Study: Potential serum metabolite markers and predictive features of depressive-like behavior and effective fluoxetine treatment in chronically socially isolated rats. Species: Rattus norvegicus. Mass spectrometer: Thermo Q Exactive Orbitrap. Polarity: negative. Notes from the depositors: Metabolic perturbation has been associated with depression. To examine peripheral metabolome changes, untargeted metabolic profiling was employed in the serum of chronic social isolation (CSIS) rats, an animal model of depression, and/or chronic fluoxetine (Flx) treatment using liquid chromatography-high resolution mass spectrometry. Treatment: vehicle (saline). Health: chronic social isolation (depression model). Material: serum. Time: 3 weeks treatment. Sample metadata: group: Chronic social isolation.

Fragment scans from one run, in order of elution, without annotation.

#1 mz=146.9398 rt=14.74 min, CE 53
strong (>30%): 61.988
medium (5-30%): 102.950 89.025 87.926
weak (<5%): 117.108 52.921

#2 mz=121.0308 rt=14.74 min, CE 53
strong (>30%): 121.031 91.975
medium (5-30%): 65.443 62.908

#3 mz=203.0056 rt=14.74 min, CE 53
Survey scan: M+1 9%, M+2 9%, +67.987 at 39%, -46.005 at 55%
strong (>30%): 157.000 129.006 88.983 67.039

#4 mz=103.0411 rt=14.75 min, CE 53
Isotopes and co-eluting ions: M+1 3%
strong (>30%): 91.975 84.431 59.014 57.436

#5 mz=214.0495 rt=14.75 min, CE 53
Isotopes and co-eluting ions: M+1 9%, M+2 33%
strong (>30%): 205.124 196.196 186.056 95.921

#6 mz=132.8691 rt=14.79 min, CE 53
strong (>30%): 132.869
medium (5-30%): 128.641 109.485 94.683 93.878 85.522 84.358 63.910 63.598 50.159

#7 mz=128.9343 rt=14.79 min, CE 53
strong (>30%): 103.305 80.601 63.743 58.891 51.829 51.445

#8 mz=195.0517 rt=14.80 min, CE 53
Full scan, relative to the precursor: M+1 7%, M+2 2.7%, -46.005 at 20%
strong (>30%): 195.052 104.042 75.009 59.014 54.076

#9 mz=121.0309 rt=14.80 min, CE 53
strong (>30%): 94.031 90.831

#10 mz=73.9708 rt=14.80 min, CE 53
strong (>30%): 70.237 66.616

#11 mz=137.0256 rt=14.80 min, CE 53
strong (>30%): 93.035
medium (5-30%): 104.556 82.420 67.076 51.434

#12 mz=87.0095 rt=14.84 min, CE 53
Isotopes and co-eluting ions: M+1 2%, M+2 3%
strong (>30%): 87.009
medium (5-30%): 72.616 70.395 68.672 51.611 51.219

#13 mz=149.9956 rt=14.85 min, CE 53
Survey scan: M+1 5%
strong (>30%): 149.997 97.924 90.555 88.929 87.432 86.166 74.602 56.546

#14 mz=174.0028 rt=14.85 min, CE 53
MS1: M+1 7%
strong (>30%): 61.988
weak (<5%): 144.360 122.426 109.781 52.552

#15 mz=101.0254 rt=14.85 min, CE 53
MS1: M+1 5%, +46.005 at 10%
strong (>30%): 90.697 73.030 72.181 62.946 60.791 58.509

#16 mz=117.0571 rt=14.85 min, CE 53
strong (>30%): 117.057 99.927 98.822 96.247 81.206 78.200 74.572 51.782
medium (5-30%): 53.529

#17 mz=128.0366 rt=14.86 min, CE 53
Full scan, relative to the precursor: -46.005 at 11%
strong (>30%): 128.036 101.006 100.014 99.048

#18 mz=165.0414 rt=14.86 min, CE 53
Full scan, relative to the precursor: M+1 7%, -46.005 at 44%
strong (>30%): 165.043 161.924 85.007 78.071 75.009

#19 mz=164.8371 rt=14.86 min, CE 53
strong (>30%): 141.813 104.030 75.009

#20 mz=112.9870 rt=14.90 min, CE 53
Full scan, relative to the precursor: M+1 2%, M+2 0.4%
strong (>30%): 68.996
medium (5-30%): 85.030
weak (<5%): 112.987 63.060

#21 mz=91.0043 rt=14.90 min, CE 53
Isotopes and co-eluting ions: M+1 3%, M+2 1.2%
strong (>30%): 82.280 62.338 60.049 51.105 50.078

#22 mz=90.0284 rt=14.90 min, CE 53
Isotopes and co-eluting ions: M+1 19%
strong (>30%): 90.028
weak (<5%): 69.706 60.285 54.462 53.546

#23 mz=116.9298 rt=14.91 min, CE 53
strong (>30%): 73.268 57.278 55.570

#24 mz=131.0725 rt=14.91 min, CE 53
strong (>30%): 102.990 85.066 74.994
medium (5-30%): 131.072 50.946

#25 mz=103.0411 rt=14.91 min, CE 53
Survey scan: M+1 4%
strong (>30%): 89.669 79.515 78.508 74.025 55.274 50.809

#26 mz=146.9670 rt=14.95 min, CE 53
strong (>30%): 61.988
weak (<5%): 89.025 57.986 52.914

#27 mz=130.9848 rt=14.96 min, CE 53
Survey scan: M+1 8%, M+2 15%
strong (>30%): 102.990 74.994
medium (5-30%): 91.976 82.051

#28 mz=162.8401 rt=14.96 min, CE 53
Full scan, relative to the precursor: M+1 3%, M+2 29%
strong (>30%): 162.840 154.802 118.122
medium (5-30%): 51.987 51.027

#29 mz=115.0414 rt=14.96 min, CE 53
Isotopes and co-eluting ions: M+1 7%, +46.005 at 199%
strong (>30%): 94.302 79.624 79.328

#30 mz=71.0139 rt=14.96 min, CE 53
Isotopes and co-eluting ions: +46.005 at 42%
strong (>30%): 71.014 50.067

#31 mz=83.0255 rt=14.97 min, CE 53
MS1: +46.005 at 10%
strong (>30%): 83.025
medium (5-30%): 81.276 70.809

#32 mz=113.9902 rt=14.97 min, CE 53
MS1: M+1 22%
strong (>30%): 94.621 84.669 75.046 54.832

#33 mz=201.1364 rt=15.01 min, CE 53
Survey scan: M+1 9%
strong (>30%): 180.999 117.150 91.973 89.025 83.974

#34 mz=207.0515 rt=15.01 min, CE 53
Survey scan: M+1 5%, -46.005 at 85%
strong (>30%): 169.304 141.939 127.453 96.979 74.118 70.342 67.249 66.606 66.510 58.681 53.810

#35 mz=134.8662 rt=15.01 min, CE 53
strong (>30%): 134.867
medium (5-30%): 119.474 81.989 75.009

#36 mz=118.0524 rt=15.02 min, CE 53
strong (>30%): 100.928 74.025 72.009 67.845 65.473 55.592 54.273 52.726 50.180
medium (5-30%): 52.271

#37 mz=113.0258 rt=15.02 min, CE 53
strong (>30%): 68.996
medium (5-30%): 100.261 79.958 67.290 55.351 51.633 51.462 50.318

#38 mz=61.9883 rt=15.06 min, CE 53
strong (>30%): 61.988

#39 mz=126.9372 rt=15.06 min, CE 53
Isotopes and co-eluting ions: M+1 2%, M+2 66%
strong (>30%): 82.947 64.419 56.806
medium (5-30%): 97.605 60.804 55.931

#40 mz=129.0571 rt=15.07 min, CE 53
strong (>30%): 97.546 84.944 79.252 67.117 61.593

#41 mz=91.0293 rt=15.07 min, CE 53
strong (>30%): 91.029 54.933
medium (5-30%): 88.526 81.755 76.103 58.870

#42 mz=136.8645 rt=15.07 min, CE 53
strong (>30%): 136.864 93.036
medium (5-30%): 93.960 91.911 90.922 90.916

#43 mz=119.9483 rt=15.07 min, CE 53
strong (>30%): 61.988
medium (5-30%): 115.362 108.986 101.581 96.501 96.494 85.562 75.802 66.922

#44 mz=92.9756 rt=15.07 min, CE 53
strong (>30%): 78.007 70.411 70.165 70.009 61.266 56.231

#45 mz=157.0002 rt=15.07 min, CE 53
strong (>30%): 89.025
medium (5-30%): 129.006 105.899 51.033

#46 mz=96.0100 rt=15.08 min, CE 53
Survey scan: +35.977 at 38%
strong (>30%): 96.010 79.338 68.014 66.127 55.912

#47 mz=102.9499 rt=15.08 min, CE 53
strong (>30%): 59.014 57.034
medium (5-30%): 74.994 73.030

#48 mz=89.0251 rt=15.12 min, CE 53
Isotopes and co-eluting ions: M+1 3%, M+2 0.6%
strong (>30%): 89.025
weak (<5%): 87.009 71.014

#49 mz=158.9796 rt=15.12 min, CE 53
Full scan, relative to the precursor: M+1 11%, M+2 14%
strong (>30%): 130.985 102.990
weak (<5%): 158.980 130.827 91.929 88.082 60.983

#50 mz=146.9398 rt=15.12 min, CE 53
strong (>30%): 61.988
medium (5-30%): 87.926
weak (<5%): 90.986 52.047

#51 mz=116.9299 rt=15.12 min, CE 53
strong (>30%): 116.930 99.927
medium (5-30%): 97.041 74.889

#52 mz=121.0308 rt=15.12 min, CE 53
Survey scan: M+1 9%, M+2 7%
strong (>30%): 121.031
medium (5-30%): 99.568 96.876 83.614 76.488 69.778 66.570 61.825 61.481 50.457

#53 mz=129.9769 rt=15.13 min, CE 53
strong (>30%): 116.167 91.974 77.634 67.525 67.467 61.988 54.372 54.109 51.772

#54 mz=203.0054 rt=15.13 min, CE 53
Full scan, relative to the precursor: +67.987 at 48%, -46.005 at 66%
strong (>30%): 157.000 129.005 127.874 114.990 91.974

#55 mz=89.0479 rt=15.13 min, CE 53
strong (>30%): 87.009 71.014

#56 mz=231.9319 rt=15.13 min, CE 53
strong (>30%): 155.033 100.097 92.135 89.174 56.861 52.335

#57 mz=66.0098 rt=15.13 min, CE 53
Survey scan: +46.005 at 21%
strong (>30%): 66.010
medium (5-30%): 62.718 61.389 57.925

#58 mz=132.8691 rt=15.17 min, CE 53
strong (>30%): 132.869
weak (<5%): 70.906 56.072 54.925

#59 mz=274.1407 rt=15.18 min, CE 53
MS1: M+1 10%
strong (>30%): 274.141 101.954 91.975 74.954

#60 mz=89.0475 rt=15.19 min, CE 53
strong (>30%): 87.009 71.014
